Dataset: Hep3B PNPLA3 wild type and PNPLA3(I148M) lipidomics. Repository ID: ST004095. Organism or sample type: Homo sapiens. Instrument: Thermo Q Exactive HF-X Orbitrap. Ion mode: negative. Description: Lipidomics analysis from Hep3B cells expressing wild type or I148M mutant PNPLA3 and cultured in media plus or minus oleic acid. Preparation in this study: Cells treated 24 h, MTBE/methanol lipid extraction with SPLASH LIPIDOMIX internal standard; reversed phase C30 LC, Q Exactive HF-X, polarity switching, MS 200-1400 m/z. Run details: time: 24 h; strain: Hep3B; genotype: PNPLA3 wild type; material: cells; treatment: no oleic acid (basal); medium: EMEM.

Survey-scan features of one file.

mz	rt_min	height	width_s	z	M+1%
224.803	0.54	4.5e4	31	-	-
212.881	0.56	7.7e4	30	-	-
210.884	0.64	1.2e5	29	-	-
215.868	0.83	7.8e4	4	-	-
380.082	0.83	7.2e4	14	1	11
357.055	0.83	3.7e4	15	-	-
217.865	0.83	3.7e4	3	-	-
306.919	0.86	1.7e5	4	-	-
238.931	0.86	1.6e5	4	-	-
231.992	0.86	1.1e5	5	-	-
374.907	0.86	9.7e4	4	-	-
217.976	0.86	9.2e4	5	-	-
442.894	0.86	9.0e4	4	-	-
267.073	0.86	9.0e4	9	-	-
578.869	0.86	8.4e4	5	-	-
510.881	0.86	7.7e4	5	-	-
264.934	0.86	7.6e4	5	-	-
243.062	0.86	6.7e4	10	-	-
240.928	0.86	6.2e4	4	-	-
646.856	0.86	6.1e4	6	-	-
308.916	0.86	5.5e4	5	-	-
289.068	0.86	5.2e4	10	1	21
262.075	0.86	4.6e4	20	1	27
376.904	0.86	4.1e4	5	-	-
328.979	0.88	3.2e5	6	1	12
452.923	0.88	2.4e5	5	1	6
242.943	0.88	1.8e5	13	-	-
520.910	0.88	1.8e5	6	1	12
312.095	0.88	1.7e5	11	1	12
588.898	0.88	1.7e5	7	1	16
226.966	0.88	1.6e5	6	1	13
202.928	0.88	1.2e5	5	-	-
298.943	0.88	1.2e5	6	-	-
656.885	0.88	1.2e5	7	-	-
310.931	0.88	8.7e4	8	-	-
249.964	0.88	7.8e4	6	-	-
294.953	0.88	7.5e4	5	-	-
724.873	0.88	6.9e4	7	-	-
369.044	0.88	6.2e4	7	1	16
792.860	0.88	6.1e4	6	-	-
332.922	0.88	6.0e4	4	-	-
214.048	0.88	5.5e4	6	-	-
302.101	0.88	4.9e4	8	-	-
378.918	0.88	4.5e4	105	-	-
860.847	0.88	4.2e4	5	-	-
714.843	0.88	4.2e4	7	-	-
362.941	0.88	3.9e4	7	-	-
303.077	0.89	5.4e4	8	-	-
248.902	0.91	1.3e5	9	1	9
259.097	0.91	7.7e4	8	1	22
213.055	0.91	4.5e4	15	-	-
251.096	0.92	6.8e4	5	-	-
219.878	0.92	5.3e4	10	-	-
365.139	0.92	4.3e4	7	1	31
239.092	0.92	4.0e4	8	-	-
351.124	0.94	1.3e5	5	1	24
238.072	0.94	9.7e4	5	-	-
211.076	0.94	5.9e4	5	-	-
439.155	0.94	5.6e4	8	-	-
220.877	0.94	5.6e4	11	-	-
229.087	0.94	5.4e4	8	-	-
457.166	0.94	4.4e4	5	-	-
447.134	0.95	2.2e5	7	1	25
333.113	0.95	1.4e5	9	1	26
222.878	0.95	8.7e4	11	-	-
543.073	0.95	6.9e4	8	1	29
335.129	0.95	6.5e4	9	1	28
835.328	0.95	5.3e4	8	-	-
257.082	0.95	5.0e4	7	-	-
305.082	0.95	5.0e4	5	-	-
216.879	0.95	4.6e4	11	-	-
623.244	0.97	1.9e5	8	1	48
525.153	0.97	1.6e5	10	1	26
211.097	0.97	9.7e4	8	-	-
631.195	0.97	7.5e4	11	1	50
514.893	0.97	4.3e4	8	-	-
214.413	0.97	4.1e4	15	-	-
517.202	0.98	3.3e5	8	1	36
242.176	0.98	2.7e5	8	1	13
419.111	0.98	1.8e5	10	1	26
729.286	0.98	8.8e4	8	1	60
435.172	0.98	6.8e4	7	1	19
473.181	0.98	5.7e4	7	1	23
329.233	0.98	4.1e4	10	-	-
582.880	0.98	3.8e4	11	-	-
285.077	1.00	1.5e5	7	1	19
491.192	1.00	1.4e5	10	1	35
922.482	1.00	6.8e4	10	1	57
445.187	1.01	5.2e4	7	-	-
679.136	1.01	4.2e4	13	-	-
295.155	1.03	1.2e5	8	-	-
505.049	1.08	5.7e4	6	1	33
401.179	1.08	4.6e4	7	1	21
423.164	1.11	1.2e5	8	1	24
210.884	1.12	2.4e5	12	-	-
212.881	1.12	1.7e5	10	-	-
236.105	1.12	8.1e4	9	-	-
224.803	1.12	5.6e4	12	-	-
221.154	1.12	5.1e4	9	-	-
407.169	1.12	4.9e4	8	1	23
365.107	1.12	4.9e4	7	1	16
214.879	1.12	3.7e4	11	-	-
297.153	1.15	1.9e5	7	1	18
239.129	1.17	1.9e5	8	1	14
239.067	1.17	4.3e4	6	-	-
356.075	1.18	3.9e4	8	1	20
242.082	1.22	1.5e5	8	1	17
235.170	1.22	5.3e4	10	-	-
387.286	1.23	1.6e5	9	1	24
308.075	1.23	8.5e4	9	1	17
309.174	1.27	3.6e5	8	1	16
243.160	1.28	3.8e4	14	1	26
353.200	1.33	2.2e5	7	1	19
293.140	1.33	4.1e4	10	-	-
389.159	1.34	3.9e4	12	1	20
433.140	1.36	2.5e5	6	1	26
397.226	1.39	1.1e5	9	-	-
388.156	1.42	1.4e5	12	-	-
502.149	1.44	7.3e4	12	1	27
326.188	1.47	6.3e4	19	1	13
586.315	1.53	7.2e4	7	1	36
498.263	1.57	1.7e5	7	1	29
619.289	1.57	5.7e4	6	1	49
481.257	1.57	5.2e4	8	1	20
315.254	1.60	5.0e4	18	1	19
415.318	1.61	5.3e4	8	1	29
353.200	1.63	3.2e5	6	1	18
221.154	1.63	4.0e4	10	-	-
346.145	1.66	5.0e4	10	1	27
397.226	1.69	1.8e5	7	1	23
433.181	1.71	5.8e4	14	1	36
512.299	1.74	3.4e5	8	1	27
441.253	1.74	9.9e4	7	1	24
424.247	1.75	1.3e5	6	1	16
391.285	1.75	9.5e4	11	1	28
557.289	1.75	5.4e4	8	1	35
452.278	1.75	4.7e4	9	1	26
485.279	1.77	4.6e4	8	-	-
524.278	1.80	2.6e5	6	1	27
612.331	1.80	6.7e4	13	1	38
340.203	1.80	3.7e4	28	-	-
250.145	1.85	7.7e4	9	1	16
450.263	1.88	2.5e5	7	1	27
588.331	1.88	1.7e5	13	1	36
478.294	1.88	5.3e4	9	1	27
564.331	1.91	1.0e5	17	1	32
552.273	1.92	4.8e4	7	1	37
471.267	1.96	1.0e5	7	1	32
476.278	1.96	9.2e4	8	1	23
526.294	1.99	4.4e4	7	1	29
528.273	2.04	7.1e4	7	1	29
483.273	2.05	2.1e5	8	1	27
264.161	2.05	5.2e4	17	-	-
526.315	2.08	1.8e5	9	1	30
614.346	2.10	4.3e4	12	1	41
337.205	2.13	1.8e5	6	1	16
438.263	2.13	6.4e4	7	1	24
451.126	2.22	8.1e4	12	1	27
552.331	2.24	7.6e4	9	1	28
464.278	2.25	6.4e4	8	1	30
590.346	2.29	6.7e4	17	1	24
381.232	2.35	1.3e5	7	1	17
699.381	2.41	7.1e4	7	1	32
495.188	2.43	3.2e5	6	1	32
381.195	2.43	6.4e4	6	-	-
425.258	2.47	7.8e4	6	-	-
210.969	2.47	6.7e4	140	-	-
207.088	2.52	4.1e4	7	-	-
670.289	2.54	7.0e4	13	-	-
608.318	2.55	3.3e5	11	1	31
214.407	2.55	1.3e5	17	-	-
676.306	2.55	1.2e5	6	-	-
540.552	2.55	6.2e4	4	-	-
242.994	2.55	4.4e4	10	-	-
262.075	2.55	4.1e4	8	-	-
738.275	2.55	4.0e4	7	-	-
256.955	2.56	6.4e4	26	-	-
302.830	2.56	6.3e4	12	-	-
344.979	2.56	5.6e4	16	-	-
368.961	2.56	4.8e4	20	-	-
452.098	2.56	4.4e4	4	-	-
339.200	2.58	1.7e5	158	-	-
255.233	2.58	1.5e5	9	-	-
1035.662	2.58	1.0e5	8	1	74
275.076	2.58	9.3e4	33	-	-
441.247	2.58	8.9e4	14	-	-
430.069	2.58	5.4e4	15	-	-
536.688	2.58	5.3e4	6	-	-
299.919	2.59	2.9e5	19	1	21
520.265	2.59	2.5e5	6	-	-
947.611	2.59	1.4e5	5	1	43
588.253	2.59	9.0e4	5	-	-
582.236	2.59	7.2e4	5	-	-
516.265	2.59	5.1e4	9	-	-
280.055	2.59	4.3e4	46	-	-
321.210	2.63	1.0e5	6	-	-
212.964	2.63	4.5e4	29	-	-
271.016	2.64	2.4e5	27	-	-
515.262	2.64	7.4e4	12	-	-
376.068	2.64	5.8e4	19	-	-
